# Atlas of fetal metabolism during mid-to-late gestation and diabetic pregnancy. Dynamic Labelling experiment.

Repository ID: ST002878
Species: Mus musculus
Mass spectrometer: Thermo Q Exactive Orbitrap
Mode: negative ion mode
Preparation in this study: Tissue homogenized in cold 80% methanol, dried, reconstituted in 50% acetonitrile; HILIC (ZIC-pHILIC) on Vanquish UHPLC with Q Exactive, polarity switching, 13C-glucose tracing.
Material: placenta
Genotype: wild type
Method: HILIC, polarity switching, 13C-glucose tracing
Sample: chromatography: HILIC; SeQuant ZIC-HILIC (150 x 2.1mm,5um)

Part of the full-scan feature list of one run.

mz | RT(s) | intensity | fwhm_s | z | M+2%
320.065 | 440 | 4.1e4 | 13 | - | -
355.978 | 440 | 4.1e4 | 13 | - | -
86.023 | 440 | 3.3e4 | 89 | - | -
280.264 | 440 | 2.4e4 | 16 | - | -
196.027 | 443 | 1.8e5 | 13 | - | -
349.065 | 443 | 1.4e5 | 16 | - | -
568.153 | 443 | 1.1e5 | 31 | - | -
385.061 | 443 | 1.0e5 | 23 | - | -
188.103 | 443 | 9.6e4 | 26 | - | -
245.012 | 443 | 7.3e4 | 10 | - | -
273.007 | 443 | 7.2e4 | 13 | - | -
521.127 | 443 | 6.9e4 | 26 | - | -
322.020 | 443 | 5.5e4 | 16 | - | -
443.139 | 443 | 5.2e4 | 35 | - | -
351.071 | 443 | 4.3e4 | 20 | - | -
275.022 | 443 | 3.7e4 | 20 | - | -
91.030 | 443 | 3.7e4 | 134 | - | -
215.055 | 443 | 3.1e4 | 16 | - | -
171.076 | 443 | 2.5e4 | 16 | - | -
693.116 | 447 | 1.5e5 | 16 | - | -
376.100 | 447 | 1.3e5 | 32 | 1 | -
129.057 | 447 | 9.4e4 | 16 | - | -
424.032 | 447 | 9.3e4 | 26 | - | -
146.058 | 447 | 7.7e4 | 23 | - | -
259.056 | 447 | 6.2e4 | 19 | - | -
145.066 | 447 | 6.1e4 | 13 | - | -
545.068 | 447 | 5.1e4 | 16 | - | -
557.142 | 447 | 4.1e4 | 26 | - | -
333.058 | 450 | 1.9e5 | 29 | - | -
313.112 | 450 | 1.7e5 | 13 | - | -
73.568 | 450 | 1.7e5 | 22 | - | -
471.088 | 450 | 9.3e4 | 13 | - | -
562.034 | 450 | 6.8e4 | 22 | - | -
356.149 | 450 | 5.5e4 | 13 | - | -
667.117 | 450 | 5.4e4 | 22 | - | -
514.105 | 450 | 5.1e4 | 13 | - | -
73.567 | 450 | 4.5e4 | 26 | - | -
873.186 | 450 | 4.3e4 | 19 | - | -
183.016 | 450 | 3.7e4 | 13 | - | -
168.080 | 450 | 2.5e4 | 16 | - | -
95.024 | 450 | 2.2e4 | 20 | - | -
499.116 | 453 | 1.4e5 | 13 | - | -
324.077 | 453 | 9.5e4 | 25 | - | -
949.166 | 453 | 8.7e4 | 13 | 1 | -
145.097 | 453 | 8.0e4 | 20 | - | -
535.180 | 453 | 5.8e4 | 25 | - | -
433.055 | 453 | 4.8e4 | 13 | - | -
350.089 | 453 | 4.2e4 | 22 | - | -
955.187 | 453 | 3.8e4 | 13 | - | -
282.038 | 453 | 3.6e4 | 19 | - | -
164.070 | 453 | 2.9e4 | 20 | - | -
310.023 | 453 | 2.6e4 | 35 | - | -
346.073 | 456 | 1.6e5 | 16 | - | -
616.176 | 456 | 1.5e5 | 13 | - | -
428.066 | 456 | 1.3e5 | 28 | - | -
534.129 | 456 | 1.2e5 | 16 | - | -
226.032 | 456 | 1.1e5 | 13 | - | -
619.145 | 456 | 1.1e5 | 13 | - | -
633.142 | 456 | 1.1e5 | 13 | - | -
520.150 | 456 | 1.1e5 | 13 | - | -
633.120 | 456 | 1.0e5 | 13 | - | -
308.041 | 456 | 9.7e4 | 13 | - | -
527.139 | 456 | 8.0e4 | 13 | - | -
693.140 | 456 | 7.4e4 | 10 | - | -
145.049 | 456 | 6.6e4 | 38 | - | -
625.164 | 456 | 6.2e4 | 13 | - | -
170.019 | 456 | 5.4e4 | 25 | - | -
464.107 | 456 | 5.2e4 | 16 | - | -
639.139 | 456 | 4.9e4 | 16 | - | -
542.113 | 456 | 4.4e4 | 29 | - | -
81.023 | 456 | 4.3e4 | 22 | - | -
679.139 | 456 | 4.2e4 | 16 | - | -
390.033 | 456 | 4.1e4 | 25 | - | -
290.060 | 456 | 3.9e4 | 50 | - | -
971.147 | 456 | 3.6e4 | 16 | - | -
302.054 | 456 | 3.6e4 | 54 | - | -
497.146 | 456 | 3.3e4 | 25 | - | -
427.069 | 456 | 3.2e4 | 22 | - | -
474.029 | 456 | 2.5e4 | 16 | - | -
161.055 | 456 | 2.4e4 | 19 | - | -
368.036 | 459 | 1.5e5 | 13 | - | -
376.005 | 459 | 8.4e4 | 16 | - | -
593.148 | 459 | 8.2e4 | 13 | - | -
684.082 | 459 | 6.9e4 | 19 | - | -
72.008 | 459 | 2.8e4 | 37 | - | -
264.108 | 462 | 1.2e5 | 22 | - | -
236.029 | 462 | 1.1e5 | 22 | - | -
191.065 | 462 | 8.5e4 | 28 | - | -
99.044 | 462 | 7.9e4 | 29 | - | -
274.104 | 462 | 4.3e4 | 22 | - | -
328.057 | 462 | 3.7e4 | 19 | - | -
126.055 | 462 | 2.6e4 | 31 | - | -
139.006 | 465 | 1.8e5 | 41 | - | -
221.076 | 465 | 1.5e5 | 13 | - | -
396.113 | 465 | 1.4e5 | 47 | - | -
242.996 | 465 | 1.3e5 | 16 | - | -
335.074 | 465 | 1.2e5 | 13 | - | -
220.073 | 465 | 9.7e4 | 13 | - | -
216.051 | 465 | 9.0e4 | 22 | - | -
146.037 | 465 | 8.9e4 | 13 | - | -
